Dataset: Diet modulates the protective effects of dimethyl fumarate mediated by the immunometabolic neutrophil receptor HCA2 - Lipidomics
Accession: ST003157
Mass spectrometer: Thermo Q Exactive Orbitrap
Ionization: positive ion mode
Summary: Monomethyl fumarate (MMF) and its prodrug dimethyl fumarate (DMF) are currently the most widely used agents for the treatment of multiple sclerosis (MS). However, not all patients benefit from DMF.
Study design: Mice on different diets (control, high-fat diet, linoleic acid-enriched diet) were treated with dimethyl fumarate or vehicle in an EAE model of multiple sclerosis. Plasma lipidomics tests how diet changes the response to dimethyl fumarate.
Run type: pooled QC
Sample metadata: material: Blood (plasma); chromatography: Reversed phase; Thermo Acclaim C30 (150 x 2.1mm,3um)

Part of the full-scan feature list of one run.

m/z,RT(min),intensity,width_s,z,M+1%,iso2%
1041.711,19.11,5.7e5,9,1,63,16
902.730,19.11,5.0e5,13,-,-,-
621.486,19.11,4.3e5,13,-,-,-
935.708,19.11,4.0e5,15,1,58,-
1177.685,19.11,3.9e5,9,1,45,-
854.722,19.11,3.8e5,22,1,53,-
689.584,19.11,2.8e5,16,1,37,-
861.635,19.11,2.6e5,9,1,63,-
1848.426,19.11,2.5e5,13,-,-,-
1633.336,19.11,2.1e5,9,-,-,-
512.916,19.11,2.0e5,41,-,-,-
1822.410,19.11,1.7e5,13,1,94,-
926.718,19.16,1.5e6,19,1,21,-
1018.780,19.16,1.3e6,11,1,80,-
1023.739,19.16,7.2e5,11,1,73,-
735.567,19.16,7.0e5,19,1,47,-
922.760,19.16,6.0e5,14,-,-,-
730.612,19.16,4.5e5,17,-,-,-
1132.885,19.16,3.8e5,16,1,64,41
968.687,19.16,3.7e5,9,-,-,-
1044.793,19.16,3.0e5,11,1,93,-
798.729,19.16,2.4e5,9,-,-,-
1049.756,19.16,2.1e5,13,1,80,-
1127.669,19.16,2.1e5,15,-,-,-
918.658,19.21,3.1e5,13,-,-,-
897.693,19.24,7.6e6,13,1,61,-
783.645,19.24,8.3e5,16,1,46,17
1824.424,19.24,7.7e5,17,1,144,-
913.667,19.24,7.0e5,13,1,60,-
571.471,19.24,5.6e5,18,1,41,-
863.651,19.24,4.0e5,30,-,-,-
1798.406,19.24,3.9e5,17,1,103,-
1849.428,19.24,2.8e5,13,-,-,-
687.566,19.24,2.4e5,16,1,69,-
925.714,19.27,6.5e6,19,-,-,-
939.682,19.27,3.1e6,19,1,65,31
778.690,19.27,1.1e6,18,1,53,-
889.667,19.27,9.4e5,13,1,66,14
917.720,19.27,7.6e5,8,-,-,-
804.706,19.27,6.7e5,31,-,-,-
961.780,19.27,5.5e5,19,1,72,-
891.705,19.27,4.3e5,13,-,-,-
809.661,19.27,4.0e5,16,1,54,-
634.874,19.27,2.1e5,34,-,-,-
912.763,19.31,1.1e6,16,1,70,-
886.748,19.31,6.2e5,21,1,42,-
685.551,19.31,2.9e5,13,-,-,-
915.682,19.34,3.9e6,10,1,62,-
1776.423,19.34,2.9e6,12,1,109,72
1025.753,19.34,2.0e6,12,1,80,-
891.782,19.34,4.3e5,16,-,-,-
1103.669,19.34,3.6e5,28,-,-,-
885.692,19.34,3.5e5,11,-,-,-
864.763,19.34,2.4e5,32,-,-,-
996.850,19.34,2.2e5,9,-,-,-
909.765,19.34,1.9e5,10,-,-,-
1826.441,19.37,7.3e6,10,1,138,90
1020.798,19.37,5.9e6,10,1,69,33
597.486,19.37,5.6e6,12,1,37,-
847.676,19.37,4.8e6,28,1,65,-
877.726,19.37,4.0e6,17,-,-,-
985.793,19.37,3.0e6,12,-,-,-
647.501,19.37,2.9e6,12,1,38,-
1425.389,19.37,2.4e6,10,1,120,98
1821.485,19.37,1.7e6,10,1,124,82
1800.424,19.37,1.7e6,12,1,137,91
1153.683,19.37,1.5e6,10,-,-,-
936.775,19.37,1.4e6,12,1,72,-
1850.441,19.37,1.3e6,10,1,134,86
880.737,19.37,1.3e6,19,1,66,-
956.765,19.37,1.0e6,10,1,46,-
879.733,19.37,9.5e5,17,-,-,-
1774.407,19.37,9.0e5,19,1,129,-
830.722,19.37,8.5e5,31,-,-,-
1846.491,19.37,6.0e5,7,-,-,-
1796.470,19.37,6.0e5,12,-,-,-
917.797,19.37,5.2e5,38,-,-,-
961.722,19.37,4.5e5,7,-,-,-
1901.460,19.37,3.3e5,9,1,116,-
617.512,19.37,1.9e5,12,-,-,-
623.501,19.42,8.4e6,13,1,49,-
986.789,19.42,5.2e6,12,1,66,24
1872.504,19.42,3.2e6,13,-,-,-
1017.711,19.42,2.5e6,10,1,61,-
974.804,19.42,1.7e6,10,-,-,-
929.748,19.42,1.2e6,13,-,-,-
882.776,19.42,8.3e5,10,1,75,27
1926.474,19.42,6.0e5,8,1,141,-
887.729,19.42,5.8e5,10,-,-,-
969.831,19.42,5.2e5,12,1,78,-
805.709,19.42,3.9e5,31,-,-,-
1171.665,19.42,3.1e5,12,-,-,-
999.738,19.47,8.5e6,15,1,74,-
1694.427,19.47,1.9e6,8,-,-,-
1748.392,19.47,1.0e6,13,1,125,-
1015.713,19.47,7.0e5,13,1,71,-
1036.808,19.47,3.8e5,13,-,-,-
1672.363,19.51,6.4e6,10,1,119,76
1596.331,19.51,2.4e6,10,1,106,-
788.621,19.51,2.3e6,13,1,47,-
807.716,19.51,1.8e6,10,-,-,-
1511.262,19.51,1.5e6,10,-,-,-
767.620,19.51,1.4e6,13,-,-,-
1723.378,19.51,1.3e6,15,1,126,-
796.723,19.51,9.2e5,18,-,-,-
949.594,19.51,8.9e5,10,-,-,-
1538.279,19.51,8.1e5,13,-,-,-
872.749,19.51,5.5e5,15,-,-,-
595.470,19.51,4.2e5,16,-,-,-
628.372,19.51,3.2e5,20,-,-,-
493.424,19.56,7.8e6,13,1,34,-
1622.348,19.56,6.7e6,10,1,115,-
439.377,19.56,5.0e6,13,1,24,-
761.604,19.56,4.4e6,10,1,52,15
577.518,19.56,3.2e6,13,1,37,-
781.701,19.56,2.2e6,10,1,65,-
813.614,19.56,2.0e6,7,-,-,-
369.350,19.56,1.8e6,13,1,29,-
1617.393,19.56,1.2e6,10,1,91,-
1485.246,19.56,7.7e5,10,-,-,-
831.725,19.56,5.3e5,27,-,-,-
604.536,19.56,4.8e5,24,-,-,-
1648.363,19.59,7.3e6,15,1,113,75
1541.363,19.59,3.3e6,13,1,98,43
1643.410,19.59,1.6e6,15,1,134,91
1669.422,19.59,1.4e6,15,1,88,-
861.693,19.59,9.4e5,18,1,64,-
711.568,19.59,7.2e5,15,-,-,-
865.649,19.59,6.0e5,10,-,-,-
712.570,19.59,5.6e5,13,-,-,-
552.504,19.59,5.5e5,10,-,-,-
707.614,19.59,5.4e5,13,-,-,-
862.748,19.59,3.1e5,22,-,-,-
1572.332,19.64,7.2e6,10,1,105,62
602.521,19.64,5.4e6,13,-,-,-
1675.380,19.64,5.0e6,15,-,-,-
576.505,19.64,4.7e6,18,-,-,-
856.737,19.64,4.6e6,15,1,49,-
906.752,19.64,4.5e6,10,1,49,-
932.767,19.64,4.4e6,13,1,78,-
801.696,19.64,3.2e6,11,1,44,-
920.673,19.64,3.1e6,13,-,-,-
1567.378,19.64,2.4e6,10,1,99,-
839.651,19.64,2.3e6,11,1,72,-
920.865,19.64,2.3e6,30,-,-,-
1721.453,19.64,1.9e6,18,1,109,-
1695.437,19.64,1.8e6,10,1,108,-
859.748,19.64,1.1e6,18,-,-,-
937.723,19.64,1.0e6,13,1,67,-
911.710,19.64,9.5e5,15,1,49,-
775.679,19.64,9.2e5,10,-,-,-
1746.457,19.64,7.2e5,11,-,-,-
834.728,19.64,7.1e5,13,-,-,-
706.612,19.64,6.9e5,15,-,-,-
1265.663,19.64,4.4e5,11,-,-,-
759.571,19.64,3.3e5,29,-,-,-
1179.701,19.64,3.2e5,13,-,-,-
1073.899,19.64,3.1e5,15,-,-,-
1700.390,19.68,7.3e6,21,1,95,70
1598.348,19.68,5.9e6,13,1,99,53
1726.408,19.68,5.8e6,13,1,122,-
941.697,19.68,5.3e6,13,1,74,-
1624.360,19.68,4.6e6,21,1,95,54
924.780,19.68,3.8e6,13,-,-,-
962.790,19.68,2.9e6,15,1,63,-
1878.473,19.68,2.2e6,13,-,-,-
1776.423,19.68,2.2e6,11,1,134,-
1498.405,19.68,1.8e6,11,1,148,-
1750.404,19.68,1.8e6,26,1,131,-
958.784,19.68,1.6e6,25,1,67,-
905.749,19.68,1.3e6,11,-,-,-
1619.405,19.68,1.1e6,15,1,98,-
1129.685,19.68,1.1e6,13,-,-,-
814.638,19.68,8.7e5,11,-,-,-
1772.473,19.68,7.6e5,11,-,-,-
1752.422,19.72,5.6e6,14,1,105,-
1001.752,19.72,4.2e6,43,1,75,-
1828.456,19.72,3.7e6,16,1,133,-
991.712,19.72,3.5e6,13,1,64,61
1802.439,19.72,3.2e6,11,1,107,-
1012.806,19.72,1.6e6,11,1,57,34
863.689,19.72,1.5e6,13,-,-,-
1824.504,19.72,1.5e6,16,-,-,-
1747.466,19.72,1.4e6,21,1,110,-
886.760,19.72,9.7e5,17,-,-,-
1797.489,19.72,7.5e5,13,1,125,-
545.455,19.72,7.4e5,27,-,-,-
1011.809,19.72,7.2e5,11,-,-,-
955.759,19.72,3.2e5,11,-,-,-
965.797,19.72,2.7e5,31,-,-,-
1778.436,19.77,5.5e6,14,1,102,-
1676.390,19.77,3.7e6,18,1,102,59
827.712,19.77,3.2e6,14,1,62,17
865.665,19.77,2.0e6,11,-,-,-
912.775,19.77,1.8e6,8,-,-,-
621.486,19.77,1.0e6,17,1,38,-
1853.457,19.77,9.1e5,15,-,-,-
1671.439,19.77,8.8e5,16,-,-,-
892.793,19.77,4.8e5,33,-,-,-
1728.423,19.81,6.1e6,27,1,121,-
